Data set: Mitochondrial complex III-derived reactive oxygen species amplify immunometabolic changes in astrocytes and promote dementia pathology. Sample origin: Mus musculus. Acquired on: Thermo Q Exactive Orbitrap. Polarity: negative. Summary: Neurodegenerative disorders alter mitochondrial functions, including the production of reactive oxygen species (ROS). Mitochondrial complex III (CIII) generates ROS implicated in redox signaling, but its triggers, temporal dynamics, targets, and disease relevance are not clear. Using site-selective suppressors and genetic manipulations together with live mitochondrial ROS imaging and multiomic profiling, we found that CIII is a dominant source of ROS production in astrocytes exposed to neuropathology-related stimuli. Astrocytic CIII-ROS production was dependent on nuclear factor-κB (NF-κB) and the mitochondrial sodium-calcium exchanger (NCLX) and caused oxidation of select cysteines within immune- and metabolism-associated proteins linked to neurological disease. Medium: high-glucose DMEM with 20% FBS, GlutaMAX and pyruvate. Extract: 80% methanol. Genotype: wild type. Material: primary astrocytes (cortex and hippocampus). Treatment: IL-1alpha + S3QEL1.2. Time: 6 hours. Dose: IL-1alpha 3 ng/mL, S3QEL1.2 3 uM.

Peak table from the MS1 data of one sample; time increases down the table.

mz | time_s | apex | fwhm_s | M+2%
298.954 | 873 | 2.9e4 | 9 | -
101.036 | 873 | 2.6e4 | 184 | -
298.909 | 873 | 2.5e4 | 8 | -
254.904 | 874 | 3.4e5 | 19 | -
314.896 | 874 | 1.9e5 | 27 | -
252.915 | 874 | 1.5e5 | 13 | -
217.948 | 874 | 3.1e4 | 18 | -
133.041 | 874 | 2.8e4 | 219 | -
232.893 | 874 | 2.8e4 | 19 | -
294.862 | 874 | 2.7e4 | 15 | -
272.914 | 876 | 1.7e5 | 13 | -
270.925 | 876 | 1.7e5 | 12 | -
175.937 | 876 | 7.1e4 | 14 | -
238.901 | 876 | 6.8e4 | 19 | -
412.860 | 876 | 3.6e4 | 23 | -
434.842 | 876 | 3.2e4 | 20 | -
256.900 | 876 | 2.7e4 | 12 | -
292.914 | 876 | 2.4e4 | 14 | -
138.971 | 877 | 3.7e5 | 14 | -
251.470 | 877 | 2.2e5 | 15 | -
274.872 | 877 | 8.5e4 | 18 | -
336.878 | 877 | 7.7e4 | 15 | -
699.899 | 877 | 6.1e4 | 18 | -
348.903 | 877 | 5.5e4 | 9 | -
404.043 | 877 | 4.7e4 | 23 | -
352.958 | 877 | 4.4e4 | 8 | -
252.469 | 877 | 3.7e4 | 8 | -
332.881 | 877 | 3.2e4 | 10 | -
269.458 | 877 | 3.1e4 | 14 | -
350.891 | 877 | 2.9e4 | 10 | -
196.941 | 877 | 2.8e4 | 17 | -
136.048 | 877 | 2.7e4 | 179 | -
354.061 | 877 | 2.5e4 | 14 | -
563.968 | 878 | 2.7e5 | 17 | -
402.011 | 878 | 1.9e5 | 17 | -
195.906 | 878 | 6.2e4 | 13 | -
602.923 | 878 | 5.4e4 | 9 | -
288.987 | 880 | 2.8e5 | 12 | -
200.986 | 880 | 2.5e5 | 15 | -
282.479 | 880 | 1.6e5 | 15 | -
300.458 | 880 | 1.5e5 | 15 | -
359.002 | 880 | 9.1e4 | 14 | -
585.950 | 880 | 4.4e4 | 18 | -
721.883 | 880 | 3.9e4 | 9 | -
158.910 | 880 | 3.0e4 | 10 | -
240.485 | 880 | 2.6e4 | 8 | -
88.012 | 880 | 2.5e4 | 75 | -
503.960 | 881 | 9.3e4 | 15 | -
579.954 | 881 | 6.4e4 | 13 | -
254.991 | 881 | 5.9e4 | 13 | -
623.904 | 881 | 4.9e4 | 15 | -
282.962 | 881 | 2.8e4 | 8 | -
260.475 | 881 | 2.8e4 | 18 | -
601.922 | 882 | 9.1e4 | 15 | -
564.970 | 882 | 5.0e4 | 15 | -
121.041 | 882 | 3.3e4 | 28 | -
200.961 | 882 | 2.8e4 | 38 | -
290.968 | 883 | 1.6e5 | 16 | -
363.035 | 883 | 8.7e4 | 13 | -
461.012 | 883 | 3.0e4 | 8 | -
388.944 | 883 | 2.7e4 | 17 | -
118.041 | 883 | 2.7e4 | 17 | -
191.005 | 885 | 6.9e4 | 23 | -
312.942 | 885 | 5.2e4 | 23 | -
330.953 | 885 | 5.1e4 | 22 | -
450.948 | 885 | 3.0e4 | 26 | -
185.057 | 885 | 2.4e4 | 49 | -
372.970 | 886 | 2.1e5 | 36 | -
191.008 | 886 | 1.1e5 | 25 | -
377.012 | 886 | 5.2e4 | 16 | -
103.004 | 886 | 2.5e4 | 53 | -
293.997 | 887 | 1.4e5 | 25 | -
191.089 | 887 | 7.9e4 | 27 | -
290.945 | 887 | 6.1e4 | 18 | -
296.982 | 887 | 4.6e4 | 18 | -
120.035 | 887 | 2.9e4 | 186 | -
128.018 | 887 | 2.7e4 | 65 | -
112.052 | 887 | 2.5e4 | 194 | -
168.999 | 889 | 1.6e5 | 18 | -
310.966 | 889 | 1.1e5 | 18 | -
213.001 | 889 | 9.2e4 | 17 | -
184.954 | 889 | 5.9e4 | 19 | -
217.016 | 889 | 5.0e4 | 19 | -
430.925 | 889 | 4.4e4 | 18 | -
310.978 | 890 | 2.0e5 | 17 | -
408.942 | 890 | 5.7e4 | 17 | -
371.974 | 890 | 5.0e4 | 43 | -
430.937 | 890 | 3.7e4 | 16 | -
96.966 | 890 | 3.1e4 | 28 | -
183.041 | 890 | 2.9e4 | 64 | -
116.043 | 890 | 2.4e4 | 222 | -
408.955 | 891 | 7.9e4 | 17 | -
332.948 | 891 | 5.8e4 | 19 | -
456.832 | 891 | 3.2e4 | 85 | -
506.919 | 891 | 3.0e4 | 17 | -
250.986 | 891 | 2.4e4 | 18 | -
191.029 | 893 | 3.1e5 | 29 | -
85.029 | 893 | 2.8e5 | 19 | -
270.102 | 893 | 1.1e5 | 289 | -
96.973 | 893 | 3.1e4 | 16 | -
191.027 | 894 | 2.3e5 | 25 | -
217.003 | 894 | 5.3e4 | 39 | -
332.960 | 894 | 5.2e4 | 19 | -
114.936 | 894 | 4.3e4 | 175 | -
128.040 | 894 | 2.9e4 | 51 | -
276.937 | 895 | 8.5e4 | 60 | -
191.034 | 895 | 7.8e4 | 26 | -
232.902 | 895 | 5.1e4 | 88 | -
454.839 | 895 | 4.2e4 | 40 | -
225.999 | 895 | 4.0e4 | 20 | -
268.997 | 896 | 7.1e4 | 16 | -
368.999 | 896 | 5.9e4 | 29 | -
106.041 | 896 | 2.4e4 | 180 | -
434.851 | 898 | 8.1e4 | 66 | -
190.952 | 898 | 4.2e4 | 13 | -
262.056 | 898 | 3.0e4 | 12 | -
358.940 | 898 | 2.5e4 | 46 | -
314.905 | 899 | 3.2e5 | 81 | -
336.887 | 899 | 1.8e5 | 85 | -
412.882 | 899 | 1.2e5 | 40 | -
298.919 | 899 | 4.8e4 | 51 | -
238.910 | 899 | 4.2e4 | 61 | -
456.847 | 899 | 4.0e4 | 81 | -
316.889 | 899 | 2.6e4 | 65 | -
434.864 | 900 | 7.9e4 | 44 | -
396.854 | 900 | 4.3e4 | 66 | -
532.841 | 900 | 2.6e4 | 33 | -
330.879 | 900 | 2.4e4 | 44 | -
292.923 | 902 | 1.4e5 | 79 | -
412.869 | 902 | 8.6e4 | 66 | -
276.895 | 902 | 6.3e4 | 85 | -
160.117 | 902 | 3.2e4 | 29 | -
202.029 | 902 | 3.2e4 | 45 | -
476.820 | 902 | 2.9e4 | 30 | -
380.922 | 902 | 2.6e4 | 34 | -
155.021 | 902 | 2.5e4 | 133 | -
175.025 | 903 | 7.5e4 | 16 | -
280.909 | 903 | 4.2e4 | 64 | -
320.913 | 903 | 3.7e4 | 51 | -
352.861 | 903 | 2.8e4 | 81 | -
298.931 | 904 | 1.4e5 | 57 | -
205.035 | 904 | 6.7e4 | 14 | -
96.966 | 904 | 3.1e4 | 108 | -
198.918 | 906 | 1.8e5 | 90 | -
191.011 | 906 | 1.7e5 | 27 | -
418.877 | 906 | 3.5e4 | 33 | -
396.896 | 906 | 3.5e4 | 53 | -
196.950 | 906 | 3.4e4 | 64 | -
294.905 | 906 | 3.2e4 | 66 | -
304.061 | 906 | 2.9e4 | 16 | -
260.963 | 907 | 7.2e4 | 56 | -
356.862 | 907 | 6.9e4 | 79 | -
342.966 | 907 | 3.1e4 | 53 | -
404.053 | 907 | 3.0e4 | 67 | -
279.073 | 908 | 3.3e4 | 22 | -
454.952 | 908 | 2.4e4 | 13 | -
530.947 | 910 | 3.3e4 | 16 | -
338.049 | 910 | 3.2e4 | 27 | -
444.069 | 910 | 2.6e4 | 9 | -
432.970 | 911 | 1.8e5 | 16 | -
244.997 | 911 | 7.4e4 | 16 | -
96.973 | 911 | 2.8e4 | 18 | -
304.079 | 911 | 2.6e4 | 10 | -
286.934 | 911 | 2.4e4 | 66 | -
215.981 | 912 | 9.6e4 | 16 | -
353.004 | 912 | 4.4e4 | 16 | -
358.869 | 912 | 3.9e4 | 52 | -
308.057 | 912 | 3.0e4 | 92 | -
260.910 | 912 | 2.7e4 | 51 | -
304.188 | 913 | 5.7e4 | 24 | -
436.840 | 913 | 2.5e4 | 42 | -
282.957 | 915 | 6.3e4 | 47 | -
370.021 | 915 | 5.7e4 | 13 | -
226.942 | 915 | 3.7e4 | 40 | -
380.935 | 915 | 2.8e4 | 38 | -
230.151 | 915 | 2.6e4 | 20 | -
244.952 | 916 | 2.4e4 | 33 | -
464.098 | 919 | 8.3e4 | 13 | -
272.924 | 919 | 3.3e4 | 42 | -
198.959 | 919 | 2.9e4 | 186 | -
193.952 | 920 | 3.2e4 | 30 | -
256.910 | 920 | 2.6e4 | 22 | -
663.910 | 921 | 6.7e4 | 20 | -
191.032 | 921 | 4.3e4 | 17 | -
254.920 | 921 | 2.5e4 | 40 | -
296.869 | 921 | 2.5e4 | 18 | -
352.849 | 921 | 2.5e4 | 16 | -
264.952 | 923 | 2.9e5 | 57 | -
442.017 | 923 | 1.6e5 | 18 | -
236.903 | 923 | 1.1e5 | 37 | -
641.929 | 923 | 1.1e5 | 17 | 22
154.966 | 923 | 7.9e4 | 21 | -
320.461 | 923 | 7.3e4 | 20 | -
324.919 | 923 | 5.3e4 | 18 | -
625.957 | 923 | 5.2e4 | 17 | -
386.033 | 923 | 3.8e4 | 17 | -
761.888 | 923 | 3.6e4 | 20 | -
190.018 | 923 | 3.0e4 | 79 | -
619.960 | 923 | 2.9e4 | 16 | -
603.974 | 924 | 2.7e5 | 18 | 16
